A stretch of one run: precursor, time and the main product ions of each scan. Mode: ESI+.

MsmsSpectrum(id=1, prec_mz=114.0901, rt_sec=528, mzs=[114.0940, 95.7793], intensities=[1.00, 0.06])

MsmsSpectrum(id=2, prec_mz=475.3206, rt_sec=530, mzs=[149.0599, 309.2554, 143.1002, 473.2999, 163.0627, 121.1041, 437.1977, 91.0515, 473.3676, 473.0753, 105.0292, 107.0799, 125.0883, 100.0674, 295.2739, 310.2986, 123.1117, 132.0230, 215.9613, 391.2741, 241.2112, 97.0632, 257.0865, 271.1905, 295.2254, 367.3245, 164.0766, 215.1868], intensities=[1.00, 0.47, 0.41, 0.24, 0.23, 0.15, 0.15, 0.15, 0.15, 0.14, 0.14, 0.14, 0.13, 0.13, 0.13, 0.13, 0.12, 0.12, 0.12, 0.12, 0.11, 0.11, 0.11, 0.11, 0.11, 0.11, 0.10, 0.10])

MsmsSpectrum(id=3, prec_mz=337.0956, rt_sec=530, mzs=[335.2040, 114.0870, 299.2124, 195.1604, 268.2793, 238.0952, 123.0406, 271.9400, 335.1102, 211.0763, 335.2763, 165.0937, 170.1631, 179.0914, 303.3072, 277.1271, 295.1857, 226.1896, 335.1621, 254.2318, 331.1928, 220.0699, 201.1314, 321.3170, 277.1681], intensities=[1.00, 0.64, 0.62, 0.57, 0.54, 0.52, 0.51, 0.49, 0.47, 0.42, 0.40, 0.39, 0.36, 0.36, 0.36, 0.34, 0.34, 0.33, 0.25, 0.24, 0.23, 0.19, 0.15, 0.10, 0.09])

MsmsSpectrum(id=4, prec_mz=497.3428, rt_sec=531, mzs=[497.3355, 495.1934, 495.3965, 113.0483, 494.4183, 486.7596, 495.4373, 393.2853, 284.1256, 267.1580, 123.0511, 159.1133, 87.0466, 194.1270, 135.1071, 323.1675, 157.0144, 271.1762, 339.2470, 478.4391, 236.1438, 269.9968, 375.2903, 129.0909, 139.0795, 203.1268, 297.2679, 393.3266], intensities=[1.00, 0.04, 0.04, 0.03, 0.03, 0.03, 0.03, 0.02, 0.02, 0.02, 0.02, 0.02, 0.02, 0.02, 0.02, 0.02, 0.02, 0.02, 0.02, 0.02, 0.02, 0.02, 0.02, 0.02, 0.02, 0.02, 0.02, 0.02])

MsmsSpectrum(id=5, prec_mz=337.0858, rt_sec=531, mzs=[321.3045, 95.0807, 263.2261, 318.2087, 211.0781, 281.0837, 321.2505, 170.0953, 249.0768, 139.0983, 249.1637, 221.0467, 311.1185, 335.2407, 97.0872, 321.3485, 111.1108, 181.0765, 247.9386, 290.1324, 303.3005, 335.2090, 335.1803, 292.1995, 135.1185, 278.1279, 291.1023, 294.1003], intensities=[1.00, 0.74, 0.74, 0.74, 0.69, 0.63, 0.61, 0.51, 0.49, 0.48, 0.48, 0.45, 0.43, 0.43, 0.42, 0.41, 0.40, 0.39, 0.38, 0.37, 0.36, 0.36, 0.34, 0.32, 0.31, 0.31, 0.25, 0.17])

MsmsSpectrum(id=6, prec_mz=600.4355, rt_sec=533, mzs=[173.1528, 117.0902, 115.1104, 231.1959, 233.1835, 214.1593, 175.1309, 371.2358, 289.2370, 290.2441, 543.3853, 429.2889, 330.2548, 463.3782, 327.2229, 387.2657, 487.3072, 485.3382, 598.4708, 367.2571, 329.1742, 191.1653, 81.0273, 443.3043, 301.2170, 347.2784, 465.3531, 203.1596], intensities=[1.00, 0.62, 0.60, 0.24, 0.16, 0.15, 0.15, 0.11, 0.10, 0.10, 0.09, 0.08, 0.07, 0.07, 0.07, 0.07, 0.06, 0.06, 0.06, 0.06, 0.06, 0.05, 0.05, 0.05, 0.05, 0.05, 0.05, 0.05])

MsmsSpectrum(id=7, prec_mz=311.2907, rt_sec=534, mzs=[265.2652, 247.2643, 248.2636, 109.1101, 266.2576, 121.1030, 241.2061, 247.2253, 111.1058, 110.1239, 111.1260, 205.1749, 293.2498, 127.0703, 265.2240, 220.1896, 97.1086, 181.1683, 297.1687, 211.1935, 271.1480, 293.1762, 161.9110, 163.1641, 79.0509, 135.1319, 234.9812, 253.1458], intensities=[1.00, 0.92, 0.86, 0.81, 0.79, 0.69, 0.68, 0.59, 0.55, 0.54, 0.48, 0.48, 0.48, 0.47, 0.46, 0.43, 0.43, 0.43, 0.43, 0.40, 0.38, 0.37, 0.37, 0.36, 0.35, 0.34, 0.34, 0.32])

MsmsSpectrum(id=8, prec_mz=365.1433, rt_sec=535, mzs=[365.1393, 113.0672, 363.2133, 123.0431, 193.0626, 363.2680, 249.1125, 243.1065, 251.1154, 203.0210, 363.1837, 221.0887, 363.1250, 281.1537, 302.1270, 119.0914, 309.1854, 247.1388, 349.2287, 279.0659, 307.1436, 222.0907, 347.1845, 263.2477, 349.0493, 234.2743, 290.8627], intensities=[1.00, 0.36, 0.36, 0.34, 0.28, 0.27, 0.25, 0.25, 0.23, 0.23, 0.22, 0.22, 0.22, 0.19, 0.19, 0.17, 0.17, 0.17, 0.16, 0.16, 0.16, 0.15, 0.14, 0.13, 0.12, 0.08, 0.08])

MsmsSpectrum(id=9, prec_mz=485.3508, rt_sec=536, mzs=[425.3050, 299.2419, 171.0791, 146.1097, 449.0032, 483.3274, 404.3069, 297.2265, 169.1987, 483.4121, 447.3152, 227.1751, 483.3658, 84.0829, 483.2996, 194.1064, 277.1439, 191.0794, 257.0739, 483.4486, 310.1783, 255.1750, 224.0880, 217.1142, 293.9604, 409.7371, 443.2415, 483.1767], intensities=[1.00, 0.94, 0.93, 0.91, 0.91, 0.89, 0.87, 0.84, 0.80, 0.77, 0.76, 0.73, 0.71, 0.70, 0.69, 0.66, 0.66, 0.60, 0.60, 0.60, 0.59, 0.57, 0.56, 0.54, 0.54, 0.54, 0.50, 0.50])

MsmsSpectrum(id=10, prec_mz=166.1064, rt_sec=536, mzs=[126.1134, 112.0641], intensities=[1.00, 0.65])

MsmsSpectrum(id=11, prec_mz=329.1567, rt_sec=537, mzs=[282.2856, 326.9121, 177.1177, 197.0692, 269.1552, 115.0702, 163.0767, 251.1384, 327.1951, 93.0733, 183.0768, 257.0941, 255.1106, 235.9071, 311.2916, 308.1758, 283.1452, 137.0543, 327.2647, 247.2669, 209.1215, 271.1712, 308.2225, 327.3879, 122.9900], intensities=[1.00, 0.98, 0.82, 0.78, 0.78, 0.71, 0.71, 0.70, 0.70, 0.67, 0.67, 0.67, 0.63, 0.60, 0.53, 0.51, 0.47, 0.45, 0.45, 0.43, 0.42, 0.42, 0.40, 0.28, 0.13])

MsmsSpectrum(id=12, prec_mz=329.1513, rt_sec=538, mzs=[329.1561, 100.1138, 207.1115, 158.9673, 251.1741, 273.1491, 312.1741, 327.2372, 165.0313, 307.2274, 240.8764, 227.1714, 207.1345, 157.8835, 313.8150], intensities=[1.00, 0.17, 0.17, 0.16, 0.15, 0.15, 0.15, 0.15, 0.14, 0.14, 0.13, 0.12, 0.12, 0.11, 0.05])

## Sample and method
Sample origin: Homo sapiens
MS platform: maXis
Study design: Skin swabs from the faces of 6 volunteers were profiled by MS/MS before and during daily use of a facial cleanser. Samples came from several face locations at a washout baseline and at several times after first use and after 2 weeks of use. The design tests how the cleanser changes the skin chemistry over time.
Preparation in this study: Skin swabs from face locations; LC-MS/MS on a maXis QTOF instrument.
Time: end of washout, week 4
Treatment: no cleanser (washout, water only)
Material: facial skin swab
Project: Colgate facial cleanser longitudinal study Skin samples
